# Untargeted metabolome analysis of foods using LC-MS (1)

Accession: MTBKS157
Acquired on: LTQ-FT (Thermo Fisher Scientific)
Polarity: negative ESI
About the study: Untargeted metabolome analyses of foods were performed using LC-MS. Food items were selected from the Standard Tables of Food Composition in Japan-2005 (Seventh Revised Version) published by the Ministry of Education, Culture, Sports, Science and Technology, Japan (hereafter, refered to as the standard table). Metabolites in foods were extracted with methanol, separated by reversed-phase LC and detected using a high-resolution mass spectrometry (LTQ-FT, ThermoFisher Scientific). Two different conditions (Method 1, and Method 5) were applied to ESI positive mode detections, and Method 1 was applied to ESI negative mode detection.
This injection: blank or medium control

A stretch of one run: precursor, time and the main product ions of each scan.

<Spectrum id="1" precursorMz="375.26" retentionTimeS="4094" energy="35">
<mz>108.99 127.19 135.00 160.86 162.73 172.98 183.22 201.33 205.17 209.07 227.27 277.33 284.99 287.26 295.35 306.57 313.24 321.26 329.16 330.77 331.37 332.00 338.43 339.41 341.41 343.33 347.21 356.11 357.31 358.25 359.51</mz>
<y>2 1 1 8 2 6 1 1 2 1 4 2 3 2 4 7 1 4 15 3 10 2 6 22 15 11 2 1 100 4 5</y>
</Spectrum>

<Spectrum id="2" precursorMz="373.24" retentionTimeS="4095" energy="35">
<mz>141.28 171.20 189.02 202.99 226.90 238.71 255.31 258.59 273.33 275.21 277.08 285.09 286.14 297.45 299.30 300.81 303.26 309.40 311.39 313.25 314.03 315.33 327.30 329.03 336.12 337.33 339.32 345.23 355.24 355.91 357.38</mz>
<y>1 2 1 2 1 2 1 2 2 3 4 6 2 4 3 1 2 3 1 9 1 1 23 7 1 5 2 5 100 1 8</y>
</Spectrum>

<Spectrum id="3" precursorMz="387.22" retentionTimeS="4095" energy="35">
<mz>122.77 158.96 203.14 227.04 229.22 255.22 271.05 274.30 293.33 297.34 301.29 302.79 307.32 309.37 315.39 319.15 325.31 327.40 329.07 333.20 336.68 339.14 341.19 342.07 343.23 348.96 350.82 351.45 352.22 353.22 358.64 367.25 369.22 370.15 371.24 372.38</mz>
<y>2 4 2 1 2 4 2 2 1 3 2 2 10 2 4 2 3 4 8 3 6 2 18 5 10 4 17 20 1 4 3 1 100 4 12 2</y>
</Spectrum>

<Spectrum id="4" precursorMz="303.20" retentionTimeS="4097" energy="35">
<mz>259.21 285.28 287.17</mz>
<y>2 100 3</y>
</Spectrum>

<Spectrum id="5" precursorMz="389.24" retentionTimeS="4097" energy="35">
<mz>143.25 145.02 171.09 173.13 187.18 199.24 205.30 217.35 233.21 253.11 261.32 262.04 275.25 287.46 289.04 293.06 299.12 301.27 309.44 315.23 318.19 327.21 329.90 339.77 343.19 345.23 346.83 353.08 355.15 357.19 365.93 368.88 371.34 372.49 373.57 387.32</mz>
<y>6 3 11 11 5 11 6 4 5 10 19 5 3 6 6 16 4 6 8 6 4 4 4 5 31 16 3 24 14 8 12 2 100 16 6 2</y>
</Spectrum>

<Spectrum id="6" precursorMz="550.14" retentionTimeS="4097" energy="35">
<mz>201.90 219.85 222.00 263.28 273.22 299.18 318.21 323.17 327.41 358.07 358.99 367.44 376.26 404.12 405.88 408.28 421.89 446.04 454.28 477.34 478.16 490.32 496.11 503.40 505.56 506.49 512.30 514.27 514.87 520.89 521.72 527.81 532.12 533.34 534.87 541.40</mz>
<y>17 75 6 8 5 4 4 3 5 10 12 3 4 9 5 3 4 9 100 3 21 12 12 17 4 7 4 69 4 4 7 11 20 10 4 18</y>
</Spectrum>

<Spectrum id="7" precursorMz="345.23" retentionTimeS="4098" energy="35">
<mz>100.95 143.21 145.20 175.84 214.96 217.01 223.23 249.20 265.45 267.27 281.14 283.18 285.40 286.80 291.41 299.05 300.50 301.58 309.20 310.16 311.24 315.11 318.38 327.35 329.22</mz>
<y>1 1 1 2 1 2 1 3 2 4 6 11 2 2 3 12 4 6 23 5 2 2 1 100 4</y>
</Spectrum>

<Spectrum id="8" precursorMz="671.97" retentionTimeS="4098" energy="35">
<mz>225.13 255.34 274.91 342.25 390.89 397.93 458.14 529.00 531.97 579.31 581.14 584.15 589.76 613.00 615.14 621.29 625.56 626.29 628.34 634.22 636.23 653.25 654.29 656.10 657.91 671.98</mz>
<y>18 23 22 53 15 19 21 44 20 10 17 32 63 12 57 54 100 11 71 13 97 8 75 18 12 24</y>
</Spectrum>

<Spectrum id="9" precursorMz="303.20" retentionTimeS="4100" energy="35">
<mz>241.30 267.20 285.26 287.33</mz>
<y>2 1 100 4</y>
</Spectrum>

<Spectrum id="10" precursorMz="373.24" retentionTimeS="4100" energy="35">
<mz>128.96 136.90 165.06 214.90 217.08 221.02 241.34 254.92 257.06 259.12 269.32 273.29 281.08 283.30 285.00 285.62 291.34 293.33 301.14 304.97 311.09 315.14 327.30 328.77 329.47 337.32 338.30 339.42 345.11 353.97 355.33 356.38 357.32 359.14</mz>
<y>2 1 2 1 1 4 2 5 2 2 1 2 3 2 2 1 2 3 1 1 4 3 19 5 10 24 1 7 8 4 100 3 19 2</y>
</Spectrum>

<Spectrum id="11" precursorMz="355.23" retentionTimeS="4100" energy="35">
<mz>172.01 241.19 245.44 257.29 261.21 265.22 268.89 283.00 309.25 311.16 319.01 320.05 327.11 329.31 337.21 339.14 340.26</mz>
<y>2 3 1 3 3 1 2 4 5 25 6 2 1 2 100 20 4</y>
</Spectrum>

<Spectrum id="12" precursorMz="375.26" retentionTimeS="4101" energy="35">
<mz>136.92 205.28 247.24 251.25 255.27 277.14 301.33 307.01 308.03 313.22 319.85 329.07 331.13 338.65 339.55 341.27 343.22 357.19 357.82 359.30 359.99</mz>
<y>1 1 2 1 1 3 3 2 1 2 2 8 4 8 27 5 12 100 4 18 3</y>
</Spectrum>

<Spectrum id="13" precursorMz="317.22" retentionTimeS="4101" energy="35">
<mz>201.00 255.37 261.31 271.02 273.19 281.40 299.22 301.30</mz>
<y>1 1 2 3 3 2 100 5</y>
</Spectrum>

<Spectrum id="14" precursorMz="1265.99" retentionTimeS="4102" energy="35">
<mz>470.06 1006.02 1105.19 1106.05 1207.35 1228.84 1245.83 1247.66</mz>
<y>25 30 100 83 39 32 24 15</y>
</Spectrum>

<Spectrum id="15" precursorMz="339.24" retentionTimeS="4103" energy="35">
<mz>183.00 197.07 208.05 221.19 240.21 241.25 243.98 245.22 254.24 277.09 293.05 295.18 296.26 303.12 321.17 322.27 323.24</mz>
<y>10 2 1 1 1 1 3 2 1 2 5 10 1 1 100 2 13</y>
</Spectrum>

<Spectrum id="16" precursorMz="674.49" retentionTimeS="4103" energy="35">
<mz>307.00 428.00 444.13 518.93 526.45 527.32 538.43 539.10 576.21 579.23 604.23 625.96 628.17 631.33 643.88 655.92 656.65 664.52 674.61</mz>
<y>7 44 9 12 33 25 29 19 26 35 39 20 69 15 6 91 100 28 17</y>
</Spectrum>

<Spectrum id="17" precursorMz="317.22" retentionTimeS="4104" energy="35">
<mz>221.48 255.24 271.09 273.17 281.06 299.21 301.21</mz>
<y>1 1 3 8 2 100 4</y>
</Spectrum>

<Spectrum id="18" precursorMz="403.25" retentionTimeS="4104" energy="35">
<mz>129.27 173.25 217.29 233.05 247.15 257.03 261.13 261.97 264.99 288.98 289.99 291.43 303.01 304.02 307.00 319.23 321.37 323.37 327.20 329.29 331.11 335.91 339.36 343.20 344.89 349.30 357.13 357.98 359.22 362.45 365.27 366.75 367.36 374.80 385.14 385.76</mz>
<y>4 10 6 6 14 5 43 5 3 8 10 10 11 14 6 4 3 3 4 7 3 3 60 10 7 29 90 26 18 9 3 5 14 7 100 12</y>
</Spectrum>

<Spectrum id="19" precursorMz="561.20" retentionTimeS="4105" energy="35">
<mz>206.88 252.12 283.10 315.27 321.55 330.12 364.32 388.32 392.74 421.14 425.11 438.39 444.53 446.25 454.87 469.28 479.26 481.48 487.12 493.57 498.00 503.60 511.38 513.80 515.05 515.66 516.86 518.35 523.40 524.01 525.39 534.25 542.85 543.52</mz>
<y>3 11 7 7 5 13 6 15 10 7 11 5 5 29 19 2 5 12 8 36 8 46 31 15 37 11 5 3 9 4 73 13 100 4</y>
</Spectrum>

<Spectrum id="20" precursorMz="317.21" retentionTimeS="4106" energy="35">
<mz>255.36 270.73 272.98 281.04 283.38 296.96 299.24 301.34</mz>
<y>2 1 4 1 2 1 100 4</y>
</Spectrum>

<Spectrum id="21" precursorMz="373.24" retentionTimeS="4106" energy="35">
<mz>185.11 221.03 242.84 245.00 257.19 259.25 261.14 283.51 285.21 287.25 297.27 311.19 313.26 314.87 315.60 325.21 327.21 328.27 329.22 331.40 337.34 338.20 341.33 355.28 357.27</mz>
<y>2 2 2 1 2 2 2 2 2 3 2 2 2 1 4 3 22 2 7 2 8 2 2 100 18</y>
</Spectrum>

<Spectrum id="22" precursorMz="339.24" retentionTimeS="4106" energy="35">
<mz>183.09 211.09 225.06 243.43 271.09 277.30 293.03 295.11 295.92 297.36 299.01 303.27 305.08 321.24 321.89 323.23</mz>
<y>6 2 3 2 3 1 2 9 1 3 1 3 1 100 4 9</y>
</Spectrum>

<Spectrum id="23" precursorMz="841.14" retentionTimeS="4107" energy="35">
<mz>284.85 317.18 410.24 509.36 585.57 634.81 663.03 674.84 692.90 745.13 796.13 797.54 822.34 825.57</mz>
<y>7 10 41 54 9 74 15 46 100 13 82 54 48 9</y>
</Spectrum>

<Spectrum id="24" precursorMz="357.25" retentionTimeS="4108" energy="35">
<mz>116.66 169.43 171.25 201.34 215.26 216.17 227.16 243.22 257.11 269.27 271.15 285.25 293.21 299.28 310.92 311.54 313.21 314.09 315.17 321.37 321.99 323.11 327.25 339.24 340.40 341.30 342.24 357.02</mz>
<y>1 1 1 1 1 1 2 3 2 2 2 2 1 2 2 2 5 2 2 2 1 9 1 100 2 22 1 1</y>
</Spectrum>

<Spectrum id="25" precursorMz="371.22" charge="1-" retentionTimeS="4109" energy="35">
<mz>122.99 175.02 187.23 203.16 243.03 267.14 269.15 271.33 273.43 276.96 297.37 299.14 303.10 307.26 313.15 325.23 327.26 333.11 335.38 339.34 343.09 353.36 355.48</mz>
<y>2 1 3 1 2 2 1 1 2 2 1 1 2 1 3 4 5 1 9 2 1 100 1</y>
</Spectrum>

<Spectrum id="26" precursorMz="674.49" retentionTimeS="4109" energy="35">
<mz>343.93 395.26 456.37 477.44 497.47 514.45 577.50 589.96 596.51 606.03 609.73 612.78 613.66 615.46 623.95 627.59 628.41 638.18 639.09 645.21 656.27 657.10 659.56 674.87</mz>
<y>22 33 33 32 16 21 32 63 61 11 16 17 7 7 23 76 70 65 41 31 100 99 59 63</y>
</Spectrum>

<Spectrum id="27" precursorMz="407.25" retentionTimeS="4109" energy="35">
<mz>221.14 237.12 292.88 310.96 312.01 314.99 317.24 327.37 329.63 333.25 343.13 343.73 345.42 351.83 354.64 361.24 363.33 365.19 369.32 371.25 372.04 388.51 389.31 390.20 393.20</mz>
<y>2 3 11 55 10 2 2 3 1 4 13 4 1 1 2 28 6 2 2 4 1 17 100 4 4</y>
</Spectrum>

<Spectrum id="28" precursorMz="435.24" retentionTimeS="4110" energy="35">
<mz>157.26 177.03 223.33 229.05 246.10 270.85 287.15 295.60 305.20 306.87 311.04 321.55 335.67 338.82 347.06 351.15 353.21 355.16 361.27 363.00 371.11 375.40 379.04 388.33 389.16 390.08 391.16 395.37 398.40 399.75 400.43 407.81 416.95 417.74 419.05 419.96</mz>
<y>8 6 8 18 7 6 12 16 9 18 4 2 10 17 7 5 19 6 4 7 34 19 9 15 38 3 36 8 5 41 100 4 72 7 6 18</y>
</Spectrum>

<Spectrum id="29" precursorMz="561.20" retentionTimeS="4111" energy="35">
<mz>273.25 285.81 301.41 304.20 311.27 328.72 330.17 355.15 385.45 395.44 411.27 415.25 424.94 436.15 447.19 449.10 461.26 463.62 464.42 470.90 485.51 486.57 493.42 495.70 507.61 514.14 515.29 517.21 519.11 520.32 523.15 524.23 526.54 543.03</mz>
<y>6 4 8 9 5 3 9 11 15 9 6 7 17 11 32 6 17 9 21 5 9 4 7 8 2 55 100 17 13 6 4 24 22 46</y>
</Spectrum>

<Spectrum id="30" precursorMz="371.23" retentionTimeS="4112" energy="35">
<mz>185.11 200.90 215.24 223.31 255.28 257.17 277.15 281.07 283.02 287.53 299.20 304.99 309.70 311.19 313.16 325.27 326.28 327.26 328.18 335.35 337.52 353.33 355.24</mz>
<y>2 1 2 1 2 1 2 1 2 2 4 2 1 3 1 5 1 3 2 9 1 100 3</y>
</Spectrum>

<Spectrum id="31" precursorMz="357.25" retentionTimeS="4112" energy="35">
<mz>171.08 201.08 215.13 229.28 239.15 245.14 247.29 257.00 263.13 267.33 269.29 277.30 285.18 287.35 295.44 297.52 311.18 313.02 315.49 321.28 323.48 329.45 339.31 341.26 342.16</mz>
<y>2 1 5 3 2 2 1 1 2 2 1 2 8 2 2 2 10 6 3 3 11 1 100 22 3</y>
</Spectrum>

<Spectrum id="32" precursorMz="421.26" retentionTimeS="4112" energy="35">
<mz>157.10 186.62 231.02 245.24 249.27 255.25 287.01 292.99 297.33 322.45 325.37 327.33 329.48 332.78 339.35 343.21 349.22 354.17 357.19 359.33 367.46 375.47 376.36 377.07 378.13 383.23 384.29 385.16 386.12 393.83 398.37 403.12 404.10 406.02 413.42 416.56</mz>
<y>5 11 7 10 13 6 10 37 11 6 51 21 31 18 20 18 29 10 100 16 7 44 6 21 25 7 6 31 4 9 27 51 26 7 17 10</y>
</Spectrum>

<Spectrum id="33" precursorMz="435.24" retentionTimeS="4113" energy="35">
<mz>168.02 218.95 263.32 282.14 286.95 298.90 311.37 327.61 328.95 331.35 332.49 339.22 341.13 343.62 347.46 349.15 353.06 361.36 362.31 362.98 364.04 369.25 371.42 375.33 377.30 381.48 389.24 391.41 398.21 399.28 400.27 416.38 417.36 418.19 419.19 426.67</mz>
<y>7 7 18 6 21 16 7 8 11 10 5 41 7 11 28 23 6 10 17 6 7 23 14 12 13 6 24 12 24 43 31 35 100 59 5 14</y>
</Spectrum>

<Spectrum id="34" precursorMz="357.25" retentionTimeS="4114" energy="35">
<mz>185.04 187.16 215.30 220.82 229.28 259.15 261.41 269.23 285.27 288.88 310.70 311.32 313.00 314.17 321.32 323.27 325.48 329.45 339.26 341.20 341.96</mz>
<y>1 2 2 1 2 2 2 1 3 2 2 5 1 1 2 4 3 1 100 18 3</y>
</Spectrum>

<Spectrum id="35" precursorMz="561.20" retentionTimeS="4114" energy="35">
<mz>183.14 261.03 270.82 272.40 290.97 299.33 366.41 376.05 382.95 396.25 404.99 407.50 418.90 425.50 428.95 432.47 465.56 466.37 474.15 481.13 488.51 489.49 492.82 498.36 501.00 509.26 514.60 515.32 516.30 525.19 529.25 532.91 543.03 552.97</mz>
<y>7 6 7 19 15 11 10 9 16 6 6 8 11 32 16 16 45 64 6 18 31 30 15 54 11 11 66 89 13 100 6 7 61 9</y>
</Spectrum>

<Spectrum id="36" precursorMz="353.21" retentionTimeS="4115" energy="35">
<mz>161.16 215.26 259.31 283.29 307.09 309.30 310.15 317.27 333.57 335.29 336.26 337.32</mz>
<y>3 2 5 1 1 5 4 4 2 100 3 12</y>
</Spectrum>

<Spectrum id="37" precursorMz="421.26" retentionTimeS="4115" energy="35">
<mz>199.08 200.94 215.20 252.99 255.18 259.22 275.08 289.71 304.96 321.17 325.34 327.50 339.33 341.46 348.93 357.32 360.87 363.13 367.33 371.23 375.06 376.50 377.43 379.54 380.27 383.57 385.34 386.31 393.26 394.20 396.60 403.32 405.18 406.79 411.06 412.25</mz>
<y>11 6 8 11 4 3 5 7 3 9 37 5 49 17 12 100 14 7 9 13 58 14 17 21 3 28 11 13 7 11 3 76 18 8 5 9</y>
</Spectrum>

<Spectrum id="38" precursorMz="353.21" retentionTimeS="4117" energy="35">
<mz>183.06 195.20 199.09 227.19 229.27 245.08 257.28 258.31 259.16 283.37 295.19 297.43 309.28 310.28 311.22 315.22 316.04 317.08 335.25 337.31</mz>
<y>1 1 1 2 3 1 4 1 7 1 2 1 8 1 2 1 5 3 100 16</y>
</Spectrum>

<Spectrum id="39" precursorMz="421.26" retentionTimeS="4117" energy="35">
<mz>157.22 195.25 196.99 215.32 226.97 236.97 261.28 275.47 289.21 291.17 309.97 321.23 325.12 329.21 339.35 341.26 343.39 347.10 355.86 357.36 360.41 363.99 372.71 374.99 375.61 377.18 378.22 385.17 386.47 392.96 395.41 403.24 404.16 404.95 420.87</mz>
<y>4 3 2 4 3 3 19 5 4 14 5 6 25 3 66 12 5 2 12 92 5 4 6 54 4 12 17 14 7 8 5 100 23 5 3</y>
</Spectrum>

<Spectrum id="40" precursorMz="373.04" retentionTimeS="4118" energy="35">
<mz>269.30 273.29 315.57 327.18 329.30 337.30 341.38 354.31 355.26 357.08</mz>
<y>1 1 1 4 1 3 1 7 16 100</y>
</Spectrum>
